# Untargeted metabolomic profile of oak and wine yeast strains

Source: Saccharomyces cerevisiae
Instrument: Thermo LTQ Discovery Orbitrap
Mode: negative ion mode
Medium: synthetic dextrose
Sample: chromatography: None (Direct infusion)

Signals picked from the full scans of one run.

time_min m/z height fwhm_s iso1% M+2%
0.06 59.050 1.8e5 2 - -
0.06 81.641 2.8e4 4 - -
0.07 656.036 4.3e5 4 - -
0.07 656.009 3.9e5 3 - -
0.07 656.133 1.6e5 2 - -
0.07 164.068 4.6e4 3 - -
0.08 96.960 4.1e6 1 - -
0.08 326.563 2.1e5 2 - -
0.08 655.267 1.4e5 4 - -
0.08 72.856 7.2e4 16 - -
0.09 655.847 2.7e5 3 - -
0.09 655.379 2.4e5 4 - -
0.09 655.221 1.6e5 6 - -
0.09 326.549 6.5e4 11 - -
0.10 655.531 3.3e5 3 - -
0.10 163.882 8.5e4 7 - -
0.10 163.865 7.7e4 5 - -
0.10 163.857 5.5e4 3 - -
0.10 369.039 3.9e4 7 - -
0.10 196.430 2.7e4 5 - -
0.10 163.899 9.2e4 9 - -
0.10 163.855 7.8e4 5 - -
0.10 72.843 6.8e4 12 - -
0.10 72.830 5.7e4 6 - -
0.10 72.835 4.7e4 2 - -
0.10 72.823 4.4e4 4 - -
0.10 72.833 4.3e4 6 - -
0.10 72.820 4.2e4 2 - -
0.10 132.030 3.9e4 2 - -
0.10 194.947 3.5e4 2 - -
0.10 72.815 3.1e4 6 - -
0.11 96.960 1.0e7 2 - -
0.11 656.262 2.8e5 2 - -
0.11 656.215 2.2e5 7 - -
0.11 656.354 1.6e5 4 - -
0.11 325.184 1.2e5 9 - -
0.11 314.864 1.0e5 4 - -
0.11 164.031 8.2e4 3 - -
0.11 72.927 4.0e4 5 - -
0.11 87.324 3.2e4 6 - -
0.12 98.965 7.6e4 8 - -
0.12 370.803 7.4e4 7 - -
0.12 163.849 6.5e4 6 - -
0.12 679.524 5.8e4 10 - -
0.12 81.953 5.5e4 5 - -
0.12 199.170 5.4e4 8 - -
0.12 428.818 4.1e4 4 - -
0.12 404.044 4.0e4 2 - -
0.12 332.847 3.9e4 6 - -
0.12 314.877 3.5e4 3 - -
0.13 656.298 1.4e5 4 - -
0.13 656.369 1.1e5 4 - -
0.14 79.958 1.1e6 8 - -
0.14 228.205 1.2e5 8 - -
0.14 352.833 1.2e5 8 - -
0.14 171.139 1.0e5 8 - -
0.14 163.956 6.4e4 3 - -
0.14 450.789 4.1e4 5 - -
0.14 655.475 2.1e5 3 - -
0.14 655.417 1.7e5 3 - -
0.14 281.248 1.4e5 9 - -
0.14 130.088 4.5e4 11 - -
0.14 195.927 3.3e4 4 - -
0.14 468.772 2.6e4 4 - -
0.15 655.694 3.7e5 3 - -
0.15 119.035 1.3e5 12 - -
0.15 299.259 6.3e4 12 - -
0.15 195.708 4.8e4 3 - -
0.15 72.853 4.7e4 4 - -
0.15 72.837 4.7e4 4 - -
0.15 115.077 2.2e4 5 - -
0.16 96.960 1.1e7 2 - -
0.16 216.909 3.8e5 8 - -
0.16 330.851 2.8e5 7 - -
0.16 71.014 2.7e5 13 - -
0.16 326.570 2.3e5 7 - -
0.16 59.014 1.7e5 13 - -
0.16 91.040 1.3e5 8 - -
0.16 271.228 9.5e4 9 - -
0.16 72.856 5.1e4 3 - -
0.17 194.928 2.4e6 7 - -
0.17 232.883 2.3e6 8 - -
0.17 227.202 8.3e5 8 - -
0.17 98.956 4.4e5 8 - -
0.17 89.025 4.3e5 13 - -
0.17 368.807 4.0e5 7 - -
0.17 655.595 2.6e5 2 - -
0.17 196.923 2.2e5 7 - -
0.17 311.168 1.5e5 10 - -
0.17 253.217 1.2e5 7 - -
0.17 234.878 1.2e5 8 - -
0.17 102.056 1.1e5 9 - -
0.17 466.773 8.4e4 6 - -
0.17 97.960 7.8e4 7 - -
0.17 655.159 5.7e4 3 - -
0.17 196.932 4.3e4 8 - -
0.17 506.725 4.1e4 5 - -
0.17 116.072 3.8e4 10 - -
0.17 88.041 3.4e4 9 - -
0.18 96.960 9.2e6 3 - -
0.18 655.399 3.5e5 3 - -
0.18 655.486 2.3e5 4 - -
0.18 655.257 1.2e5 3 - -
0.18 163.893 1.1e5 2 - -
0.18 87.009 8.0e4 14 - -
0.18 504.729 1.0e5 6 - -
0.18 297.153 7.3e4 10 - -
0.18 131.035 5.4e4 11 - -
0.19 655.771 2.7e5 9 - -
0.19 143.035 1.3e5 14 - -
0.19 163.982 1.1e5 1 - -
0.19 72.877 7.8e4 15 - -
0.19 83.014 5.3e4 17 - -
0.19 434.929 3.8e4 7 - -
0.19 254.865 3.5e4 7 - -
0.19 236.056 3.4e4 13 - -
0.19 196.526 2.0e4 5 - -
0.20 194.937 7.2e5 6 - -
0.20 232.893 3.0e5 7 - -
0.20 655.972 2.9e5 3 - -
0.20 314.979 2.3e5 8 - -
0.20 656.118 2.3e5 5 - -
0.20 495.042 1.9e5 7 - -
0.20 450.902 1.6e5 7 - -
0.20 306.076 1.4e5 8 - -
0.20 270.839 1.3e5 7 - -
0.20 224.948 1.2e5 8 - -
0.20 259.022 1.0e5 6 - -
0.20 254.958 9.5e4 8 - -
0.20 234.883 9.5e4 10 - -
0.20 406.763 9.1e4 4 - -
0.20 272.056 8.4e4 5 - -
0.20 656.476 8.3e4 4 - -
0.20 404.044 5.5e4 4 - -
0.20 310.012 5.1e4 5 - -
0.20 72.937 2.9e4 3 - -
0.21 277.023 6.2e5 5 - -
0.21 146.046 4.0e5 7 - -
0.21 656.175 3.4e5 4 - -
0.21 78.959 1.7e5 10 - -
0.21 132.030 8.1e4 6 - -
0.21 164.052 8.0e4 3 - -
0.21 232.902 6.1e4 8 - -
0.21 72.915 5.5e4 6 - -
0.21 164.073 5.4e4 4 - -
0.21 72.922 4.3e4 4 - -
0.21 700.046 4.2e4 4 - -
0.21 279.019 3.4e4 3 - -
0.21 229.012 3.3e4 3 - -
0.22 655.563 3.6e5 6 68 -
0.22 326.582 1.7e5 8 - -
0.22 655.380 1.6e5 2 - -
0.22 163.885 9.1e4 5 - -
0.22 163.861 8.7e4 4 - -
0.22 280.985 5.9e4 12 - -
0.22 655.149 5.4e4 4 - -
0.22 270.849 4.7e4 9 - -
0.22 421.226 4.4e4 10 - -
0.22 330.870 3.7e4 4 - -
0.22 655.649 3.4e5 7 72 -
0.22 163.939 1.2e5 6 - -
0.22 163.943 1.2e5 4 - -
0.22 195.702 5.6e4 5 - -
0.22 72.845 5.6e4 9 - -
0.22 293.179 3.9e4 7 - -
0.23 277.033 4.2e5 6 - -
0.23 174.089 1.6e5 7 - -
0.23 163.928 7.7e4 12 - -
0.23 656.489 6.2e4 5 - -
0.23 397.075 6.1e4 10 - -
0.23 215.033 5.8e4 7 - -
0.23 354.152 4.8e4 7 - -
0.23 532.998 4.1e4 2 - -
0.24 179.056 4.9e5 15 8 -
0.24 655.800 4.2e5 2 - -
0.24 359.119 2.8e5 7 - -
0.24 134.916 2.1e5 11 - -
0.24 168.991 1.1e5 7 - -
0.24 206.937 9.0e4 9 - -
0.24 194.947 9.0e4 7 - -
0.24 72.873 7.0e4 26 - -
0.25 131.083 1.4e5 15 - -
0.25 325.125 9.7e4 5 - -
0.25 163.867 7.0e4 8 - -
0.25 163.804 6.7e4 3 - -
0.25 183.018 4.3e4 3 - -
0.25 139.017 4.1e4 6 - -
0.25 224.957 2.8e4 4 - -
0.26 655.576 3.3e5 6 - -
0.26 163.986 9.0e4 16 - -
0.26 72.881 8.2e4 13 - -
0.26 184.002 7.5e4 7 - -
0.26 314.989 5.7e4 6 - -
0.26 244.893 4.7e4 7 - -
0.26 308.795 4.3e4 6 - -
0.26 72.824 4.1e4 8 - -
0.26 174.077 3.7e4 3 - -
0.26 154.062 3.7e4 4 - -
0.26 126.981 2.7e4 4 - -
0.26 114.028 2.3e4 6 - -
0.26 145.062 3.1e5 14 - -
0.26 156.991 9.4e4 9 - -
0.27 655.350 2.0e5 4 - -
0.27 72.828 5.8e4 3 - -
0.27 115.040 5.4e4 2 - -
0.27 127.052 3.3e4 8 - -
0.27 72.793 2.4e4 4 - -
0.28 655.407 3.2e5 3 - -
0.28 655.392 3.2e5 6 105 -
0.28 326.599 1.9e5 7 - -
0.28 217.012 7.7e4 9 - -
0.28 163.858 7.5e4 3 - -
0.28 72.825 7.3e4 2 - -
0.28 72.815 7.0e4 4 - -
0.29 367.105 3.4e5 8 14 -
0.29 655.450 2.3e5 2 - -
0.29 352.935 7.9e4 10 - -
0.29 326.620 6.6e4 4 - -
0.29 158.970 6.0e4 12 - -
0.29 170.970 3.0e4 3 - -
0.29 281.108 2.3e4 4 - -
0.30 72.907 7.5e4 5 - -
0.30 72.895 7.2e4 23 - -
0.30 72.883 6.3e4 8 - -
0.30 655.976 4.0e5 4 - -
0.30 656.203 2.9e5 4 - -
0.30 656.071 2.4e5 6 - -
0.30 163.965 8.9e4 14 - -
0.30 72.871 7.0e4 5 - -
0.30 163.989 7.0e4 8 - -
0.30 173.104 6.4e4 14 - -
0.30 656.436 5.7e4 5 - -
0.30 164.039 5.7e4 3 - -
0.30 190.882 5.0e4 9 - -
0.30 486.160 4.8e4 5 - -
0.30 72.912 4.4e4 5 - -
0.30 700.067 4.1e4 3 - -
0.31 656.027 4.0e5 6 - -
0.31 655.809 3.4e5 4 - -
0.31 164.029 8.1e4 5 - -
0.31 366.109 7.0e4 7 - -
0.31 72.901 6.0e4 9 - -
0.31 72.889 5.1e4 6 - -
0.31 118.051 4.6e4 11 - -
0.31 307.084 4.2e4 4 - -
0.31 247.063 3.5e4 5 - -
0.32 655.819 4.1e5 8 - -
0.32 163.957 1.1e5 7 - -
0.33 655.842 2.6e5 3 - -
0.33 272.828 8.0e4 10 - -
0.33 164.043 7.7e4 5 - -
0.33 72.888 6.3e4 22 - -
0.33 164.065 6.0e4 3 - -
0.33 72.909 6.0e4 4 - -
0.33 72.905 5.5e4 5 - -
0.33 72.903 4.3e4 4 - -
0.34 656.143 4.2e5 6 - -
0.34 656.368 1.7e5 4 - -
0.34 157.064 1.5e5 15 - -
0.34 164.053 1.1e5 2 - -
0.34 164.034 8.3e4 4 - -
0.34 164.059 8.0e4 4 - -
0.34 72.911 7.9e4 5 - -
0.34 164.073 6.7e4 5 - -
0.34 72.918 6.5e4 3 - -
0.34 72.915 6.3e4 3 - -
0.34 164.013 6.0e4 11 - -
0.34 72.899 4.9e4 9 - -
0.34 292.826 4.2e4 8 - -
0.34 72.886 2.9e4 3 - -
0.35 116.960 8.0e4 12 - -
0.35 157.124 4.0e4 7 - -
0.35 419.489 3.3e4 4 - -
0.35 337.205 2.9e4 5 - -
0.35 97.030 2.8e4 8 - -
0.35 656.247 1.9e5 3 - -
0.35 164.021 6.5e4 3 - -
0.36 655.859 4.0e5 5 - -
0.36 655.775 3.9e5 4 - -
0.36 72.865 8.5e4 2 - -
0.36 163.960 6.9e4 10 - -
0.36 232.929 4.0e4 3 - -
0.36 81.645 2.9e4 4 - -
0.37 655.621 2.3e5 3 65 -
0.37 115.017 1.3e5 12 - -
0.37 163.935 1.1e5 4 - -
0.37 154.916 7.7e4 9 - -
0.37 272.837 6.1e4 10 - -
0.37 101.061 2.5e4 4 - -
0.37 81.642 2.4e4 3 - -
0.38 236.861 3.0e5 8 - -
0.38 59.050 1.7e5 6 - -
0.38 159.007 1.5e5 10 - -
0.38 198.905 1.2e5 12 - -
0.38 160.949 1.0e5 5 - -
0.38 238.859 8.7e4 8 - -
0.38 336.817 8.7e4 8 - -
0.38 159.030 5.2e4 15 - -
0.38 195.710 3.9e4 5 - -
0.38 211.060 3.4e4 10 - -
0.39 655.453 1.8e5 5 - -
0.39 72.848 7.0e4 8 - -
0.39 655.139 5.5e4 2 - -
0.39 196.962 5.2e4 14 - -
0.39 163.912 9.7e4 4 - -
0.39 72.851 8.5e4 6 - -
0.39 655.215 6.1e4 4 - -
0.39 320.843 3.5e4 8 - -
0.39 200.904 2.9e4 2 - -
0.40 326.568 2.1e5 10 - -
0.40 655.653 1.8e5 3 - -
0.40 220.887 1.2e5 8 - -
0.40 656.221 8.7e4 6 - -
0.40 163.819 7.6e4 7 - -
0.40 163.796 6.9e4 3 - -
0.40 163.840 4.2e4 4 - -
0.41 655.942 3.4e5 3 - -
0.41 326.574 2.1e5 3 - -
0.41 656.199 1.9e5 3 - -
0.41 655.763 1.8e5 5 - -
0.41 196.429 2.9e4 5 - -
0.41 311.296 2.5e4 4 - -
0.42 655.741 5.3e5 2 - -
0.42 655.394 1.5e5 5 - -
0.43 655.563 4.3e5 5 76 -
0.43 655.634 2.8e5 2 - -
0.43 163.899 8.8e4 2 - -
0.43 180.988 4.3e4 14 - -
0.43 171.139 2.9e4 2 - -
0.43 655.478 4.4e5 4 - -
0.43 655.714 2.5e5 2 - -
0.43 326.560 2.0e5 2 - -
0.43 163.885 1.3e5 2 - -
0.43 163.878 1.1e5 4 - -
0.43 72.834 8.3e4 11 - -
0.43 72.844 8.0e4 8 - -
0.43 72.824 6.9e4 12 - -
0.43 163.871 5.8e4 9 - -
0.44 656.080 2.0e5 3 - -
0.44 163.992 8.2e4 16 - -
0.44 72.878 7.8e4 6 - -
0.44 163.968 7.1e4 14 - -
0.44 182.931 5.4e4 12 - -
0.44 157.124 5.0e4 8 - -
0.45 72.816 8.3e4 4 - -
0.45 72.820 7.0e4 14 - -
0.45 72.814 6.3e4 9 - -
0.45 679.464 6.0e4 6 - -
0.45 486.145 5.3e4 6 - -
0.45 163.814 4.8e4 7 - -
0.45 195.699 4.7e4 8 - -
0.45 700.047 4.2e4 6 - -
0.45 72.812 3.3e4 5 - -
0.46 655.495 3.2e5 4 - -
0.46 655.096 2.7e5 2 - -
0.46 655.241 2.3e5 2 - -
0.46 163.858 9.4e4 6 - -
0.46 72.822 5.6e4 8 - -
0.46 72.826 4.4e4 4 - -
0.46 195.711 2.5e4 4 - -
0.47 655.625 3.5e5 10 - -
0.47 163.895 1.4e5 8 - -
0.47 96.970 9.4e4 5 - -
0.47 679.484 5.2e4 5 - -
0.47 163.846 1.1e5 5 - -
0.47 72.818 6.2e4 8 - -
0.47 72.826 5.6e4 11 - -
0.47 163.833 4.5e4 10 - -
0.47 72.805 4.5e4 7 - -
0.47 72.790 4.2e4 5 - -
0.47 139.017 3.7e4 6 - -
0.47 419.478 2.9e4 3 - -
0.48 656.212 4.0e5 2 - -
0.49 655.047 9.8e4 7 - -
0.49 163.863 6.3e4 5 - -
0.49 163.802 4.1e4 4 - -
0.49 99.043 3.2e4 4 - -
0.50 655.722 4.7e5 4 - -
0.50 163.889 7.1e4 6 - -
0.51 72.853 7.4e4 4 - -
0.51 163.875 6.7e4 7 - -
0.51 163.957 4.9e4 2 - -
0.51 72.860 4.4e4 9 - -
0.51 164.008 4.0e4 3 - -
0.51 655.797 4.8e5 6 - -
0.51 655.924 2.4e5 5 - -
0.51 163.924 9.5e4 6 - -
0.51 163.904 7.3e4 14 - -
0.51 163.911 6.3e4 5 - -
0.52 655.532 3.8e5 8 75 -
0.52 163.891 7.5e4 4 - -
0.52 72.837 6.8e4 9 - -
0.52 72.840 6.1e4 11 - -
0.53 655.548 2.6e5 4 - -
0.53 163.959 7.5e4 5 - -
0.53 655.020 5.1e4 3 - -
0.53 81.643 2.7e4 4 - -
0.54 655.361 3.4e5 4 84 -
0.54 326.605 1.5e5 3 - -
0.54 655.241 1.3e5 2 - -
